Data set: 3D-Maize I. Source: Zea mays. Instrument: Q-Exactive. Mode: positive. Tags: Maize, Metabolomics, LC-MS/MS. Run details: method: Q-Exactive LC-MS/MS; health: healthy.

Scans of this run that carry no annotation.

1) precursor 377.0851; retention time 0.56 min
120.081	472
163.040	42
166.087	279
170.083	51
178.056	136
186.993	55
196.068	123
205.005	115
222.044	810
223.050	59
231.083	45
240.054	570
334.063	45
377.084	999

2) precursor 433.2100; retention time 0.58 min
83.050	39
111.046	171
120.082	214
121.086	38
133.062	33
155.070	999
156.076	130
166.089	106
173.083	260
217.107	136
252.960	31
271.064	65
389.187	85
433.206	350

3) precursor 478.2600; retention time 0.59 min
88.113	45
120.081	999
121.084	122
149.062	45
166.086	793
167.090	119

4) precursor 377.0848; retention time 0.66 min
85.030	30
120.082	117
147.045	52
166.088	40
170.083	31
199.063	28
215.055	38
222.047	106
231.013	36
240.057	32
291.078	29
309.085	136
333.096	29
377.085	999

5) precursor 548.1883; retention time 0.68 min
144.082	22
146.060	249
159.093	34
188.071	999
189.074	132
205.097	250
206.103	53

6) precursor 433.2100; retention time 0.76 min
83.051	74
101.061	26
111.046	158
127.077	26
129.056	51
155.070	999
156.076	95
173.081	181
217.110	140
252.960	80
263.011	54
271.064	29
389.188	91
433.206	377

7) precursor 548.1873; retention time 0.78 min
144.083	46
146.060	227
147.065	31
188.071	999
189.074	128
205.097	344
206.104	39

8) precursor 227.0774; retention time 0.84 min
96.007	66
114.092	999
116.072	186
163.041	333
163.942	70
167.072	167
170.083	169
180.068	170
182.046	64
182.060	63
182.081	326
183.086	67
194.047	196
208.062	102

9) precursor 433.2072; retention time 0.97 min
83.051	69
111.044	133
127.077	24
129.056	30
155.070	999
156.074	97
173.083	183
174.086	24
198.024	30
217.107	143
271.064	24
366.085	27
389.188	76
433.206	360

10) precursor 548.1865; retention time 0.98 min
146.060	204
159.094	22
188.071	999
189.074	143
205.097	296
206.103	40

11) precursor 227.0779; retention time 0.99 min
96.007	103
98.977	119
114.092	999
136.077	118
158.083	112
158.999	142
163.039	396
170.083	130
177.010	151
180.066	388
181.071	163
182.084	115
194.045	339
208.063	173

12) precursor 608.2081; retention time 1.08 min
144.083	42
146.060	200
159.093	23
188.071	999
189.074	137
205.097	353
206.103	43

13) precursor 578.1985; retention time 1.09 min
146.050	25
146.062	168
188.071	999
189.074	131
205.097	286
206.103	28

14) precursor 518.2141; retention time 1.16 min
144.082	23
146.060	214
188.071	999
189.074	151
205.097	368
206.103	58

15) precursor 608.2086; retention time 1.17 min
144.083	27
146.060	155
147.066	24
159.094	28
188.047	30
188.071	999
189.074	124
205.097	288
206.100	50

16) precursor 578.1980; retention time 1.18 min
118.067	26
144.083	30
146.060	178
147.065	22
159.094	24
188.047	33
188.071	999
189.074	139
205.097	312
206.101	39

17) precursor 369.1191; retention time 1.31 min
117.035	38
145.028	334
146.034	34
146.062	41
162.057	49
163.039	37
177.034	34
177.055	999
178.058	133
179.036	25
189.069	35

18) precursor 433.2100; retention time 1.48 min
83.051	58
111.046	152
127.077	57
129.056	58
155.070	999
156.074	115
163.041	29
173.081	210
198.025	78
217.107	179
271.065	120
272.027	57
389.187	80
433.208	376

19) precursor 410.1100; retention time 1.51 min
76.111	29
177.057	77
185.045	169
203.054	61
248.053	362
367.106	214
410.106	999

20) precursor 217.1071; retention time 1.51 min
98.976	327
101.061	258
111.046	206
116.986	266
144.083	231
150.057	257
155.070	561
158.999	275
163.039	423
173.083	277
177.010	278
178.050	999
194.944	279
217.106	590

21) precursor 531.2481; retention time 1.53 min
82.078	37
141.098	32
145.030	54
145.062	68
177.055	377
178.060	54
264.035	49
292.307	33
364.154	35
442.708	38
531.251	999

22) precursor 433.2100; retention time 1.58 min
83.051	65
111.044	157
127.077	55
129.056	50
155.070	999
156.074	99
163.041	71
173.081	243
198.025	107
217.107	177
271.065	247
272.027	84
389.189	68
433.207	378

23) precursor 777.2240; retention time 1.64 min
110.062	40
123.045	43
166.050	727
167.055	36
178.052	66
181.039	134
194.048	931
195.051	104
196.061	626
197.066	36
212.059	320
224.055	999
225.059	161
242.070	200

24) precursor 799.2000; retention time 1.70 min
163.040	69
166.051	61
185.042	602
186.049	50
191.058	128
203.054	55
209.987	105
231.051	339
266.986	49
291.997	42
396.097	155
426.100	999
427.105	238
578.496	35

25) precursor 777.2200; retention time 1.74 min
137.049	67
166.050	816
167.053	85
178.050	78
181.037	127
194.045	918
195.048	105
196.061	587
197.064	62
212.055	360
224.035	57
224.055	999
225.063	129
242.066	278

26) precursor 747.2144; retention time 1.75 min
110.060	50
163.039	150
166.050	902
167.053	86
178.050	99
194.045	999
195.048	136
196.061	115
212.055	382
213.062	47
224.056	122
231.015	57
377.084	124
380.096	72

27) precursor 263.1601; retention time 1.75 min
86.062	51
87.046	156
97.030	27
119.051	21
145.030	69
158.081	999
159.085	95
163.041	60
172.097	164
173.102	21
177.055	370
196.061	132
224.059	67
247.064	23

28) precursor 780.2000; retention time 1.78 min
163.041	81
166.050	77
185.042	374
191.056	86
194.048	43
203.052	106
224.059	64
225.061	42
231.048	240
232.053	24
264.052	49
266.985	33
426.101	999
427.104	198

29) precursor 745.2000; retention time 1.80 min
145.029	44
147.044	51
163.039	432
166.050	819
177.055	137
194.045	945
195.049	46
212.055	460
215.053	99
231.011	56
377.084	999
378.087	183
391.100	194
392.104	46

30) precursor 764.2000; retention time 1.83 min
163.041	68
166.050	796
167.055	87
177.055	121
185.042	819
186.048	75
194.045	914
195.051	92
203.053	140
212.055	588
231.047	550
396.090	999
397.094	170
410.108	168
